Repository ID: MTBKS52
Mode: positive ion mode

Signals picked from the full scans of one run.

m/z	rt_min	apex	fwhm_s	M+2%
515.292	11.72	2.4e1	6	-
184.982	11.74	3.0e1	13	-
112.519	11.74	2.1e1	13	-
140.996	11.74	1.7e1	8	-
130.970	11.75	2.1e1	8	-
141.963	11.75	3.4e1	4	-
338.260	11.76	3.3e1	6	-
650.160	11.76	1.5e1	6	-
489.107	11.76	1.4e1	5	-
619.241	11.80	4.4e1	11	-
620.231	11.80	1.7e1	6	-
597.254	11.82	7.8e1	16	-
653.171	11.82	2.1e1	6	-
261.214	11.83	2.6e1	4	-
143.963	11.83	2.6e1	7	-
579.254	11.84	5.5e1	2	-
619.234	11.84	4.6e1	4	-
839.416	11.84	1.5e1	3	-
433.205	11.85	6.4e1	8	-
115.967	11.86	2.1e1	14	-
158.002	11.86	2.1e1	4	-
128.951	11.88	1.8e1	2	-
974.420	11.90	1.4e1	4	-
522.240	11.91	5.1e1	4	-
110.021	11.91	3.3e1	32	-
840.440	11.91	1.4e1	5	-
507.237	11.92	1.4e1	6	-
130.010	11.93	1.7e1	5	-
158.002	11.94	2.8e1	4	-
401.256	11.94	2.0e1	4	-
158.961	11.95	5.0e1	11	-
141.960	11.96	3.4e1	4	-
497.315	11.96	2.0e1	3	-
141.986	11.98	1.4e1	4	-
415.203	12.00	4.8e1	4	-
839.411	12.00	2.4e1	4	-
143.959	12.01	3.0e1	8	-
115.970	12.01	2.1e1	7	-
100.512	12.02	4.5e1	21	-
112.520	12.02	2.1e1	24	-
489.227	12.02	2.8e1	4	-
182.958	12.03	2.0e1	3	-
434.208	12.04	3.3e1	10	-
113.017	12.04	2.1e1	25	-
141.957	12.05	3.9e1	8	-
143.963	12.05	2.8e1	5	-
436.254	12.05	1.8e1	5	-
498.311	12.06	4.2e1	8	-
703.339	12.06	1.5e1	7	-
128.957	12.07	1.6e1	3	-
277.172	12.08	4.4e1	5	-
184.983	12.08	4.2e1	27	-
484.351	12.08	1.9e1	5	-
677.309	12.09	2.8e1	5	-
158.002	12.09	2.4e1	10	-
140.998	12.09	1.9e1	4	-
380.306	12.10	2.8e1	5	-
455.171	12.10	2.3e1	2	-
182.967	12.12	2.4e1	5	-
440.321	12.12	2.2e1	3	-
158.963	12.13	4.5e1	11	-
111.523	12.13	3.4e1	42	-
357.242	12.13	5.2e1	8	-
158.007	12.13	2.6e1	4	-
262.136	12.13	1.7e1	4	-
357.250	12.14	5.5e1	6	-
130.968	12.15	1.5e1	7	-
336.252	12.17	2.7e1	2	-
140.995	12.17	2.1e1	3	-
141.968	12.18	4.1e1	4	-
182.961	12.19	2.3e1	5	-
161.096	12.19	1.8e1	5	-
436.252	12.20	3.6e1	7	-
839.412	12.20	2.6e1	4	-
111.525	12.21	2.9e1	5	-
115.970	12.22	2.9e1	8	-
128.954	12.22	2.0e1	17	-
335.240	12.23	5.9e1	3	-
480.282	12.23	3.2e1	4	-
523.317	12.24	7.0e1	5	-
518.286	12.25	4.3e1	3	-
480.272	12.25	3.8e1	7	-
519.281	12.26	1.5e1	5	-
335.246	12.27	5.1e1	2	-
839.430	12.27	3.0e1	8	-
143.960	12.27	2.8e1	12	-
158.960	12.30	4.4e1	4	-
141.985	12.30	2.6e1	3	-
115.966	12.32	2.7e1	8	-
433.213	12.33	3.3e1	8	-
415.193	12.33	2.4e1	4	-
158.005	12.34	2.1e1	11	-
112.522	12.35	2.4e1	9	-
115.969	12.36	2.5e1	5	-
141.958	12.39	2.8e1	8	-
186.959	12.40	3.1e1	6	-
113.019	12.41	2.3e1	24	-
130.011	12.41	1.4e1	5	-
523.315	12.41	3.9e1	5	-
223.985	12.41	1.9e1	4	-
145.956	12.42	1.6e1	7	-
130.971	12.42	1.4e1	12	-
158.960	12.43	4.3e1	7	-
110.021	12.43	3.0e1	19	-
241.874	12.45	1.6e1	6	-
321.188	12.45	1.5e1	3	-
839.415	12.46	3.8e1	4	-
140.992	12.46	2.5e1	7	-
101.077	12.51	1.6e1	7	-
340.334	12.51	1.4e1	6	-
156.987	12.52	1.7e1	3	-
480.279	12.52	4.3e1	8	-
539.272	12.54	1.8e1	7	-
110.023	12.56	2.6e1	9	-
539.290	12.56	1.7e1	4	-
128.954	12.56	1.5e1	3	-
840.419	12.57	1.8e1	8	-
158.003	12.57	1.7e1	6	-
223.988	12.57	1.7e1	7	-
138.978	12.58	1.6e1	4	-
523.322	12.59	7.7e1	7	-
165.985	12.59	1.7e1	3	-
154.975	12.61	2.0e1	3	-
130.969	12.61	1.8e1	5	-
241.871	12.61	1.7e1	4	-
243.875	12.61	1.4e1	5	-
182.959	12.62	2.2e1	5	-
158.962	12.63	3.6e1	12	-
301.135	12.63	3.0e1	3	-
149.022	12.63	4.3e1	4	-
140.997	12.63	2.4e1	10	-
128.955	12.63	1.4e1	4	-
143.962	12.65	3.9e1	4	-
110.020	12.67	2.5e1	9	-
588.325	12.67	1.8e1	4	-
839.424	12.68	3.6e1	15	-
111.523	12.68	3.4e1	29	-
112.520	12.68	2.8e1	21	-
184.986	12.70	4.2e1	3	-
158.005	12.70	1.6e1	3	-
139.990	12.71	5.6e1	56	-
141.958	12.71	3.5e1	7	-
113.965	12.71	2.4e1	5	-
182.960	12.72	3.0e1	2	-
128.953	12.72	1.9e1	3	-
509.246	12.73	3.7e1	4	-
531.235	12.73	2.8e1	6	-
158.000	12.74	1.7e1	3	-
546.275	12.74	4.1e1	3	-
115.970	12.75	2.7e1	24	-
335.239	12.75	2.7e1	4	-
340.338	12.76	2.8e1	9	-
580.279	12.77	2.0e1	3	-
338.258	12.79	3.6e1	7	-
142.990	12.79	1.4e1	4	-
113.018	12.80	2.9e1	16	-
140.992	12.80	2.8e1	10	-
113.968	12.80	2.5e1	14	-
588.322	12.81	4.3e1	6	-
622.318	12.81	3.3e1	7	-
182.965	12.82	2.6e1	6	-
139.991	12.84	5.7e1	10	-
839.423	12.84	3.7e1	4	-
340.343	12.84	3.3e1	4	-
158.961	12.85	2.9e1	16	-
110.024	12.86	2.5e1	7	-
158.002	12.87	1.7e1	15	-
812.407	12.89	2.2e1	6	-
241.876	12.89	1.9e1	5	-
112.520	12.90	2.5e1	13	-
856.435	12.90	1.7e1	3	-
545.336	12.91	2.0e1	4	-
110.019	12.91	1.9e1	5	-
531.224	12.92	4.3e1	4	-
510.280	12.92	1.8e1	6	-
243.875	12.93	1.8e1	3	-
433.209	12.93	1.7e1	3	-
182.960	12.95	2.9e1	7	-
165.983	12.95	1.6e1	5	-
182.964	12.97	2.5e1	4	-
117.965	12.97	1.7e1	12	-
335.247	12.98	3.0e1	8	-
141.985	12.98	2.8e1	4	-
532.230	12.98	1.4e1	5	-
839.436	12.99	4.4e1	7	-
891.480	13.00	1.8e1	3	-
113.019	13.01	2.4e1	6	-
243.880	13.01	2.0e1	7	-
165.988	13.01	1.7e1	13	-
509.253	13.02	7.0e1	9	-
110.022	13.03	2.7e1	10	-
142.996	13.03	1.7e1	6	-
128.954	13.03	1.5e1	3	-
531.232	13.04	5.6e1	16	-
812.391	13.04	5.2e1	11	-
659.320	13.04	4.1e1	7	-
891.456	13.04	3.7e1	5	-
693.410	13.04	2.7e1	5	-
466.684	13.04	2.6e1	6	-
143.958	13.04	2.4e1	3	-
